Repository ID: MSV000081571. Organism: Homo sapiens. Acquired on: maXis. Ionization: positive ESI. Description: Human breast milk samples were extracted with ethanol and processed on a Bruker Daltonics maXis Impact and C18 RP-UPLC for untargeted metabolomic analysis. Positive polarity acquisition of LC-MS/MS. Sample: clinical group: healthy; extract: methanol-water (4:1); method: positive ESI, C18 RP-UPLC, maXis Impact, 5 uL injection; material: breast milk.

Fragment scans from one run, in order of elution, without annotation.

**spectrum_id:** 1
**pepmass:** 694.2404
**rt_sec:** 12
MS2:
138.055(13.6) 168.066(9.3) 186.076(5.0) 204.087(16.4) 264.077(6.7) 273.082(6.3) 305.072(3.3) 345.103(17.4)
346.103(4.0) 354.108(100.0) 355.110(16.7) 366.140(4.0) 388.108(10.5) 389.108(3.8) 406.123(3.3) 610.183(4.4)
//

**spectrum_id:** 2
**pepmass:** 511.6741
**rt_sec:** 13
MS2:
138.055(5.3) 305.077(3.1) 347.096(6.5) 365.105(100.0) 366.107(13.8) 367.106(4.9)
//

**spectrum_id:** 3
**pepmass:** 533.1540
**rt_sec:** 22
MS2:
161.027(4.1) 170.033(3.9) 182.034(12.4) 191.039(33.3) 200.044(25.6) 251.057(3.9) 261.028(6.3) 263.059(21.4)
272.063(43.7) 279.039(11.9) 281.070(26.8) 302.078(3.6) 321.048(16.6) 323.083(3.2) 332.091(3.9) 344.087(5.4)
353.092(43.9) 362.097(100.0) 363.059(3.5) 363.097(7.6) 381.072(4.2)
//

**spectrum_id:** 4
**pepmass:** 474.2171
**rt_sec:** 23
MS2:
86.031(3.9) 86.097(38.8) 90.054(3.7) 92.045(5.3) 127.038(6.2) 132.073(5.9) 132.102(100.0) 132.157(4.8)
133.104(16.0) 145.048(21.2) 148.060(3.7) 153.067(3.5) 157.009(3.6) 164.064(5.7) 209.046(4.2) 221.013(4.0)
247.065(4.0) 261.029(3.9) 273.063(4.2) 305.064(3.3) 333.997(3.1) 365.115(3.8)
//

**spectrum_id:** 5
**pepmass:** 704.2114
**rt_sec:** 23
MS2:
145.050(4.2) 163.060(12.4) 325.112(4.7) 353.092(3.6) 362.097(25.5) 365.105(100.0) 366.109(5.9)
//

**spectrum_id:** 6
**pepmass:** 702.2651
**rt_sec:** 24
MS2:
127.039(4.7) 145.050(17.4) 163.060(52.7) 164.063(4.6) 263.061(4.6) 272.065(6.5) 281.070(4.8) 325.111(21.7)
326.114(3.5) 343.124(9.1) 353.091(15.5) 362.096(100.0) 363.097(6.6) 365.105(14.4)
//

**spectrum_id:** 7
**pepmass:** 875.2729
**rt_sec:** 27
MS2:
353.090(5.6) 362.097(100.0) 363.099(8.1) 533.154(11.4) 533.655(5.0)
//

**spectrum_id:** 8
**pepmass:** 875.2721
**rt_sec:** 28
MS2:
353.091(4.3) 362.097(100.0) 363.099(7.4) 533.156(11.8) 533.656(3.7)
//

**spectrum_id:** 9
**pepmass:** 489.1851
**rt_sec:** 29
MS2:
83.050(3.5) 84.046(10.8) 85.034(4.5) 97.027(4.6) 102.056(9.4) 103.057(4.4) 115.067(3.9) 120.082(7.4)
127.039(13.2) 129.052(5.6) 130.051(100.0) 130.098(3.3) 131.052(9.4) 145.050(12.3) 147.079(37.0) 148.060(67.1)
163.058(11.7) 169.073(3.1) 178.086(3.8) 261.026(3.4) 264.126(4.4) 273.101(3.5) 279.045(5.6) 292.117(12.8)
293.121(3.4) 310.124(10.6) 403.075(3.1) 415.040(3.9)
//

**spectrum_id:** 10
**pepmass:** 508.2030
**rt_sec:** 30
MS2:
97.030(3.5) 103.057(5.2) 120.080(100.0) 121.085(13.5) 121.133(3.2) 131.050(4.1) 149.060(7.3) 163.061(7.2)
166.087(74.7) 182.031(5.6) 200.041(4.3) 203.053(3.3) 204.088(3.1) 255.062(3.7) 264.073(4.7) 279.036(3.4)
337.096(5.8) 365.106(31.3)
//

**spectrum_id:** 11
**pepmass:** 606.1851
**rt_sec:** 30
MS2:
182.037(13.6) 191.039(21.4) 192.040(5.3) 199.023(4.8) 200.045(19.2) 234.073(4.7) 242.053(7.6) 254.056(4.6)
262.086(4.6) 263.069(4.7) 264.070(14.7) 272.063(39.5) 273.068(4.9) 279.108(6.2) 281.070(15.9) 321.051(15.5)
344.094(7.5) 353.091(36.2) 355.106(6.4) 362.096(100.0) 363.094(11.4) 364.100(9.9) 365.108(14.4) 367.112(6.5)
426.122(6.2) 435.123(60.0) 437.131(5.2) 483.094(6.4)
//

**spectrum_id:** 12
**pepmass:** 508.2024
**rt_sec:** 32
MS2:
120.080(100.0) 121.084(4.7) 130.057(3.8) 131.048(12.5) 145.049(4.3) 149.059(7.6) 163.062(18.8) 166.087(76.7)
167.094(6.9) 182.032(5.2) 186.049(4.0) 189.008(3.9) 191.040(6.1) 200.041(4.8) 201.008(4.5) 203.050(3.9)
234.989(4.8) 237.027(3.9) 261.022(7.6) 264.066(6.3) 271.019(4.4) 272.066(5.5) 279.043(7.5) 344.092(4.4)
353.095(4.7) 365.106(54.0) 381.076(5.9) 435.129(4.4)
//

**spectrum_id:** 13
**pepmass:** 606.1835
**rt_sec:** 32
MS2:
97.028(5.6) 155.027(5.5) 182.037(6.2) 191.038(10.8) 192.056(5.4) 200.042(20.1) 208.992(6.7) 234.059(6.6)
242.065(6.0) 261.026(10.3) 263.060(27.7) 264.067(28.2) 272.071(32.0) 273.077(10.5) 277.012(5.3) 281.075(32.2)
293.072(6.5) 304.046(6.4) 314.087(5.6) 321.051(8.4) 345.085(6.6) 353.094(39.5) 362.097(100.0) 363.097(9.0)
375.078(6.2) 381.069(8.0) 435.130(28.6) 436.128(13.1)
//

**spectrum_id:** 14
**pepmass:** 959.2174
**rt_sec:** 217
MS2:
171.113(6.5) 183.150(26.3) 184.157(3.5) 189.125(8.6) 197.131(3.9) 211.146(19.4) 212.148(6.0) 286.176(100.0)
287.179(17.3) 288.186(3.7) 302.181(3.4) 717.335(3.1) 755.344(3.5) 825.638(3.3) 830.639(3.8) 858.394(7.1)
858.644(6.5) 858.891(8.3) 859.403(3.2) 863.153(3.7) 887.921(3.2)
//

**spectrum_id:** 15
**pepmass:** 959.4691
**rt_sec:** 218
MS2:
145.058(3.5) 180.122(3.5) 183.151(31.2) 189.122(8.9) 197.129(4.2) 211.144(24.2) 286.177(100.0) 287.177(22.2)
339.131(4.5) 359.168(3.5) 371.184(4.7) 564.235(3.9) 688.304(3.8) 722.875(3.4) 764.991(3.5) 787.676(6.2)
789.104(3.4) 800.914(3.9) 823.145(4.9) 830.145(4.5) 830.897(3.5) 841.762(4.0) 846.075(5.1) 851.607(3.5)
852.392(4.2) 858.417(3.8) 858.916(7.6) 874.370(3.6)
//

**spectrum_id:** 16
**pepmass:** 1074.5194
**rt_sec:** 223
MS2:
183.145(25.6) 189.126(10.6) 211.145(16.0) 233.079(9.3) 244.138(6.4) 253.142(5.7) 286.177(100.0) 287.175(27.2)
289.197(6.4) 385.240(5.4) 408.172(5.1) 686.404(7.3) 769.698(5.4) 774.014(5.5) 775.318(6.6) 775.666(7.8)
845.374(8.7) 845.728(9.9) 846.067(9.1) 868.722(5.8) 898.467(6.0) 902.094(11.3) 903.083(11.6) 978.813(9.1)
979.108(8.0) 979.456(13.7) 996.047(7.1) 1011.470(10.7)
//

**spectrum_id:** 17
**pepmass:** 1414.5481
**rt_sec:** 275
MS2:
183.150(87.2) 184.151(14.1) 185.164(31.2) 211.144(65.6) 213.162(62.4) 214.168(23.8) 226.120(35.1) 252.107(16.3)
310.212(100.0) 311.220(26.9) 354.179(51.2) 355.187(15.4) 384.185(13.5) 395.300(40.4) 423.298(57.6) 424.300(25.4)
453.246(38.8) 552.309(37.8) 762.448(24.2) 862.475(12.9) 893.511(13.5) 894.514(13.2) 1143.661(12.4) 1144.650(17.4)
1309.234(20.2) 1361.003(22.9) 1361.503(26.8) 1414.550(72.8)
//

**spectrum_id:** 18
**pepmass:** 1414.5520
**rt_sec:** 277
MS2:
183.149(56.1) 185.164(29.5) 211.145(32.1) 213.160(48.4) 226.117(23.2) 310.213(100.0) 311.221(13.1) 354.178(66.0)
395.300(21.9) 415.256(16.7) 423.297(25.0) 424.297(15.7) 453.248(39.6) 454.244(17.4) 552.314(21.2) 666.347(20.6)
740.368(12.3) 762.449(12.9) 785.947(12.6) 862.485(20.1) 863.492(13.2) 1143.657(13.6) 1144.630(16.7) 1361.035(15.2)
1361.260(23.5) 1361.517(22.2) 1362.016(19.1) 1414.556(51.5)
//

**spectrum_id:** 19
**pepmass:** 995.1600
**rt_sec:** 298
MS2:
115.087(29.1) 169.133(16.4) 183.150(44.2) 198.122(31.3) 211.145(21.9) 226.119(100.0) 226.155(16.1) 245.127(25.3)
261.121(12.6) 283.181(13.1) 323.171(16.2) 354.179(18.4) 367.235(16.4) 389.164(12.2) 453.244(18.4) 473.243(13.0)
480.319(12.3) 511.288(17.9) 550.321(17.6) 572.331(12.1) 578.291(13.8) 624.369(23.8) 630.327(15.2) 698.359(14.9)
716.346(25.7) 717.367(13.4) 829.428(13.1) 862.483(15.8)
//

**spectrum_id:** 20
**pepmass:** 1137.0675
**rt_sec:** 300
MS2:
115.086(12.3) 136.074(19.2) 183.146(32.4) 184.150(9.8) 198.124(17.6) 211.142(35.5) 212.100(9.4) 212.144(12.4)
217.138(14.2) 226.118(100.0) 245.125(20.8) 268.167(16.2) 323.171(27.8) 324.231(14.4) 327.164(12.1) 340.183(17.1)
354.180(9.8) 367.226(16.2) 425.251(11.4) 436.253(14.4) 440.252(10.6) 452.213(9.2) 453.250(14.9) 473.239(15.2)
551.308(9.9) 566.333(9.2) 578.289(14.6) 829.429(9.3)
//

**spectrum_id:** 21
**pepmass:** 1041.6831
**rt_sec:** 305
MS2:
115.088(38.8) 169.133(21.6) 183.149(51.1) 199.112(14.0) 211.143(46.4) 217.136(13.8) 226.120(100.0) 226.155(17.0)
233.126(16.5) 245.130(18.7) 261.128(14.7) 282.180(19.5) 323.171(19.3) 324.230(18.1) 325.237(15.6) 340.161(27.4)
354.175(17.8) 355.178(16.7) 436.253(30.3) 448.231(15.4) 453.243(20.4) 473.236(13.8) 500.284(15.8) 511.288(15.4)
550.310(15.0) 624.371(14.3) 716.353(15.6) 889.542(13.7)
//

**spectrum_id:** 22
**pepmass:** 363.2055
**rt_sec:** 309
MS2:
149.010(3.8) 183.068(18.2) 201.079(10.5) 219.090(30.0) 237.100(100.0) 238.104(7.6) 239.097(3.7) 255.110(12.9)
275.075(3.9)
//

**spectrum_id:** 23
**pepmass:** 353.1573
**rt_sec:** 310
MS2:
117.075(6.2) 149.011(5.1) 165.007(10.1) 192.913(7.0) 197.081(6.8) 200.853(5.3) 205.001(6.5) 211.988(5.5)
228.018(4.8) 235.123(5.9) 238.916(6.1) 256.111(5.1) 256.905(4.7) 258.913(4.9) 277.143(4.6) 281.076(6.9)
281.147(4.8) 353.156(100.0)
//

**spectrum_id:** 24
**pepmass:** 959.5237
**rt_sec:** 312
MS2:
115.086(13.3) 136.075(35.0) 183.147(36.6) 187.144(12.8) 211.146(40.0) 217.133(17.9) 226.119(100.0) 227.103(21.4)
227.122(15.3) 240.105(21.3) 243.104(13.0) 261.123(16.2) 268.169(13.5) 282.179(21.1) 323.178(21.9) 325.189(13.7)
340.163(18.8) 354.184(15.1) 367.230(17.4) 394.246(12.9) 396.216(16.9) 436.264(19.8) 453.253(14.1) 459.234(14.9)
511.293(16.3) 549.328(18.6) 578.300(14.7) 716.361(13.9)
//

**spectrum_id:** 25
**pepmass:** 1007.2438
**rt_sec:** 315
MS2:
101.069(13.7) 136.079(23.9) 183.149(37.0) 184.155(14.0) 197.130(16.8) 198.125(13.3) 211.142(14.9) 226.118(100.0)
245.129(12.5) 268.160(21.4) 339.196(11.5) 340.165(11.1) 354.174(19.2) 367.234(14.5) 410.242(26.3) 436.254(17.7)
440.255(13.6) 550.343(13.8) 552.322(12.0) 568.801(11.5) 624.363(16.1) 676.375(10.6) 691.821(12.5) 726.355(11.6)
776.472(11.8) 873.543(13.5) 946.560(11.5) 959.526(11.0)
//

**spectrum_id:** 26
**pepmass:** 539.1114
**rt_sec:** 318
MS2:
128.062(6.5) 131.002(7.1) 159.033(6.4) 173.092(6.0) 184.072(41.9) 185.076(6.0) 209.015(6.1) 210.852(6.0)
312.073(5.8) 317.048(6.3) 324.056(8.9) 358.244(5.8) 361.985(8.9) 363.113(7.1) 384.412(8.3) 390.894(7.0)
394.971(5.8) 401.653(6.9) 406.066(5.8) 407.129(7.5) 420.069(6.7) 421.209(6.9) 424.925(6.3) 435.915(7.7)
480.099(12.7) 482.102(7.8) 518.985(8.7) 539.108(100.0)
//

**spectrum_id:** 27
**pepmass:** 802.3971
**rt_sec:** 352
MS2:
119.092(3.2) 122.061(4.0) 124.076(3.3) 134.060(3.2) 169.020(3.9) 219.062(4.1) 220.037(21.2) 221.043(5.1)
250.050(6.1) 268.061(5.0) 337.272(100.0) 338.277(30.3) 447.972(3.5) 464.090(3.1) 481.140(3.0) 556.296(8.1)
556.337(6.2) 574.766(4.2) 679.440(3.6) 802.392(3.5)
//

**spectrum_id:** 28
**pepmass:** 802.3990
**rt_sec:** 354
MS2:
203.065(6.7) 220.036(18.6) 250.045(20.2) 300.171(6.2) 309.164(6.0) 327.067(7.0) 337.270(100.0) 338.274(24.6)
353.197(6.0) 378.082(7.3) 381.065(8.1) 388.964(6.4) 414.986(5.6) 442.749(8.1) 467.139(7.7) 472.159(6.0)
517.792(10.0) 538.286(7.2) 553.078(6.2) 556.313(20.3) 583.276(6.1) 586.321(8.0) 611.890(7.4) 622.336(7.7)
633.843(6.9) 645.433(5.6) 724.845(6.4) 767.998(5.9)
//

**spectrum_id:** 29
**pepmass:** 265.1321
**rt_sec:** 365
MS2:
211.099(13.6) 229.109(20.5) 247.121(81.4) 248.125(10.7) 265.132(100.0)
//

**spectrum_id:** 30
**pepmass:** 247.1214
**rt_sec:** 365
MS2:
112.988(5.7) 118.994(6.8) 131.002(7.0) 134.013(10.4) 145.066(5.5) 153.021(6.6) 165.047(7.6) 167.023(10.7)
175.089(7.0) 185.129(6.7) 203.064(9.6) 206.117(6.5) 211.058(7.4) 211.099(42.8) 217.076(5.2) 229.109(37.6)
231.149(7.9) 245.080(5.2) 247.123(100.0)
//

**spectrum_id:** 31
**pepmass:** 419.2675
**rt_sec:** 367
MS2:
211.101(12.1) 229.111(15.1) 247.121(48.5) 248.125(4.4) 265.132(100.0) 266.135(11.0) 267.136(3.0) 283.143(12.7)
//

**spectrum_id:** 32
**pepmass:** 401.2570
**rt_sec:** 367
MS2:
211.099(10.9) 229.112(12.9) 247.121(67.2) 248.127(5.0) 249.152(4.1) 265.133(100.0) 266.133(9.0) 283.141(9.2)
327.185(3.3)
//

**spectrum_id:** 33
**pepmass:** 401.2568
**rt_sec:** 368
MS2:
211.100(15.7) 228.978(3.2) 229.110(11.6) 230.116(4.7) 247.087(3.0) 247.121(59.1) 248.123(5.5) 249.153(8.6)
265.132(100.0) 266.144(3.8) 270.137(3.4) 283.143(12.6)
//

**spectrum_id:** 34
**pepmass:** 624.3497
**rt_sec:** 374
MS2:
337.273(5.5) 475.991(3.6) 477.987(5.4) 540.007(14.0) 558.016(4.5) 622.029(100.0)
//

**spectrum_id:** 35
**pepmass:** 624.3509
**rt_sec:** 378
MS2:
234.055(3.2) 337.273(10.2) 475.996(3.9) 477.991(6.1) 540.006(15.9) 541.013(3.1) 570.318(3.7) 622.028(100.0)
//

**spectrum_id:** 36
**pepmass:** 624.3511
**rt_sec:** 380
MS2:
275.152(9.0) 293.163(4.5) 331.178(4.3) 393.969(3.5) 475.994(3.3) 477.989(5.0) 540.007(13.0) 558.016(3.7)
622.029(100.0)
//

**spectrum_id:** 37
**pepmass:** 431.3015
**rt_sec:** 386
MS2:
109.101(8.1) 112.030(20.7) 121.033(5.5) 131.002(18.2) 149.013(24.7) 167.023(40.7) 183.172(6.8) 185.032(7.4)
203.111(24.3) 212.115(8.4) 223.049(100.0) 224.050(9.7) 239.132(14.8) 257.143(28.9) 257.212(13.2) 275.153(76.6)
276.157(10.5) 293.163(28.1) 294.167(8.9) 294.195(28.1) 294.696(12.5) 295.202(5.7) 311.174(6.9) 313.166(4.5)
331.180(59.1) 349.190(74.8) 350.195(12.5) 351.189(5.7)
//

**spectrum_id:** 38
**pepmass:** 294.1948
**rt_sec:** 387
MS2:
95.087(11.2) 98.971(4.4) 112.029(14.7) 112.991(12.0) 123.121(4.5) 131.002(21.0) 132.008(4.2) 133.099(4.5)
147.034(6.4) 149.013(36.8) 150.015(6.8) 153.007(3.9) 167.023(56.6) 169.058(5.2) 177.128(4.4) 185.032(6.3)
188.122(4.0) 219.209(4.2) 221.146(4.6) 223.048(32.3) 239.131(27.8) 239.237(4.0) 257.142(38.2) 257.209(12.1)
258.218(5.1) 273.137(8.1) 275.152(100.0) 276.156(15.6)
//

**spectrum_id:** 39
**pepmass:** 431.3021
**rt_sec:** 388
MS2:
112.026(21.9) 121.033(9.4) 131.002(45.4) 149.014(45.9) 166.174(6.2) 167.024(41.8) 171.016(6.0) 183.175(15.3)
185.037(8.6) 203.112(11.9) 223.047(85.4) 224.050(6.2) 257.146(15.4) 257.212(21.0) 275.153(85.2) 293.165(28.0)
294.194(35.1) 294.703(7.7) 311.170(7.1) 331.179(39.2) 331.248(6.0) 332.181(16.1) 349.189(100.0) 350.193(16.5)
351.188(8.9) 367.199(6.8) 368.206(6.6) 413.300(6.5)
//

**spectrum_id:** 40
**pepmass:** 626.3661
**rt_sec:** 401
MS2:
154.086(11.8) 167.032(5.0) 173.100(5.8) 205.965(5.1) 207.125(5.8) 268.059(5.0) 288.970(5.4) 328.174(5.3)
329.213(5.1) 331.956(5.0) 339.288(36.8) 340.289(12.3) 345.191(5.4) 369.194(6.4) 387.970(5.0) 415.966(4.7)
433.286(5.3) 451.951(4.4) 458.981(4.4) 490.246(4.5) 525.139(5.0) 527.125(6.4) 541.007(7.8) 572.336(5.3)
622.026(9.6) 622.114(5.0) 623.029(100.0) 624.033(31.0)
//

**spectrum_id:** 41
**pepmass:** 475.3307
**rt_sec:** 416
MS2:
239.132(14.1) 257.143(20.2) 275.153(100.0) 276.158(9.7) 293.163(41.9) 294.168(7.4) 311.174(6.0)
//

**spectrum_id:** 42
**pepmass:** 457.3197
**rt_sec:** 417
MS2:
239.133(8.1) 257.143(21.4) 275.153(100.0) 276.156(11.6) 277.185(5.5) 293.164(44.5) 294.166(6.7) 311.174(5.7)
//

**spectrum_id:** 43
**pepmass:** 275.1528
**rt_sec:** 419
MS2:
93.072(1.9) 133.028(1.4) 147.080(1.4) 148.110(1.5) 149.015(1.4) 166.006(1.4) 167.083(1.6) 175.040(1.3)
179.004(1.4) 183.026(1.4) 185.036(1.5) 197.089(1.7) 199.060(2.2) 199.090(1.7) 205.068(1.4) 223.091(3.1)
223.160(1.7) 233.112(2.7) 235.141(1.4) 239.134(15.2) 239.189(1.9) 240.149(1.5) 240.923(2.1) 257.100(1.6)
257.142(37.2) 258.150(5.1) 275.153(100.0)
//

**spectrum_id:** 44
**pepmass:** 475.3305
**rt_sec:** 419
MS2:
239.131(18.4) 257.142(22.8) 275.153(100.0) 276.157(15.6) 277.152(4.6) 293.162(53.4) 294.164(7.7) 311.171(8.1)
457.316(3.3)
//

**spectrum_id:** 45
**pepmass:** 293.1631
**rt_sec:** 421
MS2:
165.091(3.1) 193.987(3.9) 217.081(3.7) 239.130(12.8) 240.143(5.8) 253.091(3.4) 257.145(34.0) 257.236(4.7)
258.147(5.1) 275.152(100.0) 276.158(23.4) 277.159(3.2) 293.163(54.5)
//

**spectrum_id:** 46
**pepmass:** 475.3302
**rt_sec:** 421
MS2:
239.131(12.6) 257.141(13.7) 275.152(100.0) 276.157(12.1) 293.164(47.6) 294.167(6.9) 311.176(7.3) 475.327(4.2)
//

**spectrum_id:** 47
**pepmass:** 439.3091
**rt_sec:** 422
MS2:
239.130(18.7) 257.142(21.1) 275.152(100.0) 276.159(10.0) 293.164(44.9) 437.186(4.4)
//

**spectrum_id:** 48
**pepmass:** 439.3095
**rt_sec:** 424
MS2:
84.090(4.3) 186.007(4.5) 189.052(3.5) 189.085(3.8) 193.025(4.7) 219.047(5.0) 239.132(35.6) 240.152(5.3)
257.142(34.5) 258.141(5.3) 275.152(100.0) 276.157(23.1) 277.157(8.3) 285.322(3.5) 293.161(57.3) 294.165(5.5)
297.153(3.6) 298.177(4.5) 311.165(9.1) 325.191(3.9) 337.209(6.2) 353.204(5.2) 369.025(5.5) 371.206(3.8)
395.085(5.3) 402.166(5.7) 419.167(6.8) 437.243(5.3)
//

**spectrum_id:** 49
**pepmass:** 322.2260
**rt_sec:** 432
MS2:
95.086(4.1) 109.098(4.0) 112.025(3.8) 112.991(5.0) 123.117(4.6) 131.003(35.2) 134.991(6.3) 148.983(3.9)
149.011(20.8) 162.974(4.9) 167.022(33.4) 185.020(6.0) 193.070(4.0) 205.073(4.2) 211.202(13.9) 212.205(12.0)
223.048(17.2) 253.064(4.8) 253.245(4.4) 267.163(16.1) 268.164(6.7) 275.073(4.1) 283.163(6.8) 285.175(42.3)
285.243(23.4) 301.167(7.4) 303.184(100.0) 304.182(6.9)
//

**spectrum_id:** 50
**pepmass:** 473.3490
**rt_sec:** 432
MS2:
109.099(4.8) 112.027(10.7) 121.034(6.6) 131.002(12.7) 134.995(4.2) 149.012(25.1) 167.024(41.6) 205.036(7.0)
211.207(13.9) 212.209(4.8) 217.129(41.9) 223.049(89.9) 224.054(5.2) 226.129(5.2) 267.163(13.4) 285.174(26.1)
285.242(12.8) 286.180(4.2) 303.185(100.0) 304.187(9.4) 321.201(17.1) 322.224(41.9) 322.730(13.9) 323.224(6.6)
359.213(53.7) 360.217(9.1) 377.221(51.8) 378.224(7.6)
//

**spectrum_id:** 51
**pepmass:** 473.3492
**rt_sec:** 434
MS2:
95.087(3.8) 112.029(8.1) 121.034(6.0) 131.003(9.1) 149.012(11.5) 167.023(34.7) 211.207(8.7) 217.125(37.2)
217.774(4.0) 223.049(54.7) 224.055(7.8) 226.137(5.9) 267.167(17.5) 285.173(34.9) 285.241(6.7) 303.184(100.0)
304.187(15.0) 305.193(3.7) 321.196(14.9) 322.226(28.4) 322.730(13.9) 340.218(5.2) 341.201(5.1) 359.210(49.2)
360.213(7.6) 377.223(25.6) 378.234(5.8) 473.344(10.8)
//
